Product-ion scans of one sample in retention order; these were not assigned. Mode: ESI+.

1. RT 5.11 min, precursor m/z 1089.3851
183.149  35; 198.124  33; 211.144  29; 226.119  100; 227.122  17; 268.164  16; 410.240  18; 436.253  27; 453.245  22; 624.378  17

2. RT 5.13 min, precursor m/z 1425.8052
183.148  34; 226.119  100; 227.117  33; 323.171  31; 436.255  80; 437.259  22; 511.288  29; 598.305  34; 624.368  39; 1190.179  23

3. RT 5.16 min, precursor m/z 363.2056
183.068  12; 201.079  14; 202.080  3; 219.089  22; 219.126  3; 220.092  4; 237.101  100; 238.106  9; 255.113  7; 363.202  6

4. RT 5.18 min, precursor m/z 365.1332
137.089  4; 183.067  8; 219.020  4; 219.089  12; 237.100  100; 238.100  9; 242.229  4; 255.110  11; 286.156  5; 300.098  4

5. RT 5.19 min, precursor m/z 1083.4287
183.148  39; 211.144  31; 226.119  100; 268.130  36; 286.140  42; 323.175  23; 381.212  29; 399.225  34; 436.253  30; 624.374  25

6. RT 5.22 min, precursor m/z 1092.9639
183.150  34; 211.144  46; 226.118  100; 268.128  23; 286.139  23; 323.169  21; 381.212  24; 436.254  26; 511.283  24; 624.367  22

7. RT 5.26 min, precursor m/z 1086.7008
183.149  46; 205.118  24; 211.143  45; 226.118  100; 268.131  43; 286.139  39; 399.221  43; 436.253  28; 511.287  22; 598.300  23

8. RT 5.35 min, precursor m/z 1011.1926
169.134  17; 183.149  63; 198.124  22; 211.144  39; 226.118  100; 246.127  15; 323.170  16; 408.268  16; 436.254  21; 453.242  19

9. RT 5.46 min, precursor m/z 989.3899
197.129  23; 198.124  23; 211.141  62; 226.118  100; 323.174  25; 354.182  21; 436.255  23; 533.309  21; 640.384  20; 640.872  19

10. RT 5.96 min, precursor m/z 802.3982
140.069  12; 170.085  11; 337.273  100; 338.277  21; 350.145  10; 538.295  14; 556.302  79; 557.309  30; 586.312  14; 604.316  12

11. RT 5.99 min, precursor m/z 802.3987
106.068  14; 122.059  14; 152.073  22; 220.037  17; 337.273  80; 338.275  15; 538.287  16; 556.301  100; 557.311  34; 586.310  23

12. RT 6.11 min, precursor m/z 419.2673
211.099  13; 229.111  14; 247.121  56; 248.123  7; 265.131  100; 265.177  1; 266.136  10; 283.141  15; 401.252  2; 419.269  2

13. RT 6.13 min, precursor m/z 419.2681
211.100  13; 229.112  8; 230.113  4; 247.120  51; 248.122  7; 265.131  100; 266.133  10; 267.139  3; 283.141  17; 401.256  4

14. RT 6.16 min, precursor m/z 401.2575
211.102  13; 229.111  21; 231.088  9; 247.089  15; 247.120  67; 248.131  17; 265.134  100; 266.135  11; 267.137  9; 309.979  10

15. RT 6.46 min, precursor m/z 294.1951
131.000  32; 149.012  49; 167.022  95; 171.018  12; 201.187  16; 223.049  21; 239.128  17; 257.142  34; 275.154  100; 276.155  28

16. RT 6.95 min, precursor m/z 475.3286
239.133  14; 257.143  15; 258.147  3; 275.153  100; 276.157  16; 293.164  43; 294.168  7; 311.175  4; 457.318  2; 475.335  2

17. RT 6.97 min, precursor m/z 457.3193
239.131  11; 257.141  19; 258.145  3; 275.153  100; 276.155  16; 277.154  3; 277.185  6; 293.163  45; 294.165  6; 311.173  7

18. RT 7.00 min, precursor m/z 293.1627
95.086  4; 147.915  3; 239.132  23; 240.140  4; 244.988  3; 257.145  27; 275.154  100; 275.265  5; 276.159  18; 293.162  65

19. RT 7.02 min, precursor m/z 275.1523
111.023  2; 163.027  2; 185.125  2; 239.130  16; 240.133  3; 241.164  4; 257.143  28; 258.150  8; 273.163  2; 275.153  100

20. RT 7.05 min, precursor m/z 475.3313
239.133  12; 257.141  41; 275.026  3; 275.153  100; 276.158  19; 293.163  62; 294.169  7; 309.137  5; 339.220  3; 439.311  4

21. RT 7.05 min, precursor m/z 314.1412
105.035  20; 149.017  6; 149.060  40; 239.130  15; 257.140  16; 275.152  100; 279.234  8; 293.162  20; 294.164  5; 311.175  8

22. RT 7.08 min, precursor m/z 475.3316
239.130  22; 257.141  21; 266.233  6; 275.153  100; 276.153  9; 279.101  6; 293.158  27; 295.165  7; 311.178  12; 337.060  7

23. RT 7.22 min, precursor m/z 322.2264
131.000  25; 149.012  20; 167.021  35; 211.205  8; 223.049  25; 267.163  20; 285.174  22; 285.239  9; 303.184  100; 304.187  12

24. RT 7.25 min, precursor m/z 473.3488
131.002  24; 167.021  28; 217.127  36; 223.051  35; 285.174  22; 303.184  100; 321.199  23; 322.220  45; 359.207  32; 377.224  32

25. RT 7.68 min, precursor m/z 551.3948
149.011  28; 167.021  40; 197.119  38; 263.239  24; 319.193  30; 337.205  100; 338.210  33; 355.217  30; 374.257  85; 374.758  46

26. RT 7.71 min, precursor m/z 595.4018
301.204  3; 317.179  63; 318.179  12; 319.185  3; 320.215  1; 335.189  100; 336.193  17; 337.196  2; 353.197  2; 358.205  1

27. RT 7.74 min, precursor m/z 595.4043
264.265  2; 301.196  1; 317.177  70; 318.182  10; 319.155  1; 335.190  100; 336.190  23; 337.205  3; 353.198  5; 354.204  2

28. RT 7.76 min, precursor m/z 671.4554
317.179  46; 318.181  11; 319.195  13; 335.190  100; 336.193  20; 337.203  53; 353.198  5; 355.216  13; 393.228  6; 394.231  5

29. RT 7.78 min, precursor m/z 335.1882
140.985  16; 142.977  21; 155.002  16; 174.992  21; 185.010  16; 189.006  26; 317.178  80; 318.181  21; 333.149  15; 335.191  100

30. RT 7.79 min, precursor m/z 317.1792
97.961  12; 106.039  19; 149.059  62; 150.063  16; 159.079  11; 165.011  18; 187.105  11; 201.162  10; 215.021  14; 317.178  100

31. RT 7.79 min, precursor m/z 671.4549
317.179  56; 319.188  8; 335.188  100; 336.193  16; 337.201  51; 338.210  11; 353.203  13; 617.392  10; 669.330  13; 671.448  10

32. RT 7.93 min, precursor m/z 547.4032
135.118  4; 293.180  24; 311.190  100; 312.197  17; 322.275  4; 329.200  90; 330.203  17; 331.208  4; 355.267  4; 361.210  4

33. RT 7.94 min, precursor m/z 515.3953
130.999  16; 167.023  39; 223.049  93; 231.143  31; 313.208  30; 331.214  100; 332.217  18; 350.254  72; 387.239  47; 405.251  34

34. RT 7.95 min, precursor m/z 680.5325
223.047  2; 231.143  8; 331.215  2; 350.257  26; 350.759  12; 351.259  3; 353.266  100; 354.269  9; 387.242  2; 405.250  2

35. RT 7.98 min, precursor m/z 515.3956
149.014  39; 167.023  42; 223.048  88; 231.142  85; 295.195  35; 313.207  43; 331.215  100; 350.259  67; 387.244  66; 405.248  49

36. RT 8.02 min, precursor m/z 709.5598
231.142  1; 350.761  1; 353.266  100; 354.269  19; 355.275  3; 363.265  3; 363.763  1; 379.280  76; 380.286  15; 381.285  3

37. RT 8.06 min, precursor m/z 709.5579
343.190  3; 353.266  100; 354.266  18; 362.216  2; 363.265  2; 363.759  2; 377.265  4; 379.281  72; 380.282  16; 381.287  4

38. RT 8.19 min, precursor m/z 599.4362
303.214  1; 319.196  22; 320.200  5; 321.228  2; 337.204  100; 338.209  20; 339.233  2; 355.215  21; 356.219  4; 360.213  1

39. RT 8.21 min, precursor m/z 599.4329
319.195  39; 320.197  10; 321.225  4; 337.205  100; 338.204  19; 339.238  3; 341.195  2; 355.216  25; 356.220  8; 379.280  2

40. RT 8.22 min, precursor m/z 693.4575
185.011  13; 189.005  14; 225.040  30; 239.057  20; 335.160  18; 337.106  50; 337.171  100; 339.163  41; 354.188  15; 355.188  16

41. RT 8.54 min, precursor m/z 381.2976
131.000  36; 143.001  29; 153.020  41; 157.015  31; 174.990  56; 185.010  79; 189.006  100; 191.000  33; 199.027  38; 203.023  46

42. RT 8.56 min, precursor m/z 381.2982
130.998  37; 157.014  45; 170.995  52; 174.990  74; 181.051  40; 185.010  100; 189.006  96; 191.001  50; 199.024  37; 203.021  74

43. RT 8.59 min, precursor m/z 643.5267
129.959  3; 175.031  3; 184.074  6; 339.277  3; 340.298  4; 361.288  4; 374.392  3; 641.434  5; 641.942  5; 643.526  100

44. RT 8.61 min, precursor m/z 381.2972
130.999  70; 142.998  48; 170.996  55; 174.991  100; 185.009  96; 187.007  44; 189.005  97; 191.002  48; 199.026  73; 203.023  69

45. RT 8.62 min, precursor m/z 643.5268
136.124  6; 177.166  5; 184.075  10; 193.000  5; 339.285  5; 361.268  6; 362.271  5; 641.433  13; 641.930  10; 643.528  100

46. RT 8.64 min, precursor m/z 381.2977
131.000  47; 157.015  38; 170.997  35; 174.989  82; 185.009  90; 189.005  100; 191.000  34; 199.027  27; 203.023  38; 381.298  34

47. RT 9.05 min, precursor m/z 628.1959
223.062  45; 225.044  25; 285.009  35; 299.062  51; 300.063  19; 355.067  100; 356.069  24; 357.070  23; 359.031  23; 371.102  20

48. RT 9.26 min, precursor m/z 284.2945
115.963  15; 174.860  11; 192.874  9; 193.882  9; 214.998  12; 216.977  11; 228.896  16; 246.907  16; 256.890  14; 284.297  100

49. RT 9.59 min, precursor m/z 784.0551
86.099  3; 117.092  2; 124.998  4; 184.073  100; 185.074  3; 389.253  3; 503.367  2; 505.334  3; 602.543  2; 622.416  2

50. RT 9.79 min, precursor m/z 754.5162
117.090  64; 157.122  88; 175.129  54; 184.072  100; 364.288  58; 417.244  63; 475.289  93; 533.326  93; 591.370  71; 707.449  64

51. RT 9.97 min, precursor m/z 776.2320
223.064  28; 225.042  17; 285.010  27; 299.064  51; 300.060  23; 355.070  100; 356.070  32; 359.028  36; 371.099  26; 429.089  19

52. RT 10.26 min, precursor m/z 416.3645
122.073  4; 123.079  6; 149.095  5; 150.066  27; 151.075  100; 152.081  12; 177.091  5; 191.107  31; 205.122  4; 416.362  26

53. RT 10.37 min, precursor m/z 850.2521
223.066  25; 285.010  16; 299.061  54; 355.070  100; 356.073  26; 357.071  16; 359.027  48; 371.101  46; 373.084  16; 429.087  23

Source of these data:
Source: Homo sapiens
Acquired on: maXis
Sample: extract: methanol-water (4:1); method: positive ESI, C18 RP-UPLC, maXis Impact, 5 uL injection; clinical group: healthy; material: breast milk
Tags: breast milk, GNPS, SEED CMI
